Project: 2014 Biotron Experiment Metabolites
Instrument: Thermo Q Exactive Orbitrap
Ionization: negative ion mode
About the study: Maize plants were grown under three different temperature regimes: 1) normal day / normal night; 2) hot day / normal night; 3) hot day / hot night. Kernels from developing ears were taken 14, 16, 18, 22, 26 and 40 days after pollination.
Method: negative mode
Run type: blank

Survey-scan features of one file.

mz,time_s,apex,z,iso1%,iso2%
384.8614,533,2.0e4,-,-,-
175.9593,534,1.8e5,-,-,-
112.9607,534,2.0e4,-,-,-
90.9854,534,1.7e4,-,-,-
113.0112,534,2.0e4,-,-,-
157.0867,534,4.4e4,-,-,-
89.0240,535,1.3e5,-,-,-
75.0081,535,7.3e4,-,-,-
140.9861,535,4.5e4,-,-,-
127.0013,535,1.6e4,-,-,-
112.8601,535,1.5e4,-,-,-
82.9713,535,4.0e4,-,-,-
80.9743,536,8.8e4,-,-,-
126.9051,536,1.6e4,-,-,-
262.9538,538,1.7e4,-,-,-
75.0081,538,6.5e4,-,-,-
90.9936,538,4.0e4,-,-,-
112.9597,538,1.9e4,-,-,-
90.9847,538,1.6e4,-,-,-
96.9597,538,2.0e5,-,-,-
146.9610,539,1.6e5,-,-,-
261.1340,539,7.3e4,1,18,-
175.0974,539,3.9e4,-,-,-
370.8864,539,1.9e4,-,-,-
200.1290,539,5.4e4,-,-,-
201.1129,539,2.1e4,-,-,-
94.9247,539,1.8e4,-,-,-
75.0081,540,7.6e4,-,-,-
329.1212,540,1.8e4,-,-,-
93.0075,541,1.2e5,-,-,-
112.9608,541,1.5e4,-,-,-
153.0191,541,1.6e4,-,-,-
126.0196,541,1.8e4,-,-,-
257.1392,542,2.4e4,-,-,-
130.9836,542,2.4e4,-,-,-
362.9407,542,1.6e4,-,-,-
232.9143,542,1.1e5,-,-,-
420.9060,542,4.7e4,-,-,-
112.9533,542,4.2e4,-,-,-
90.9799,542,3.4e4,-,-,-
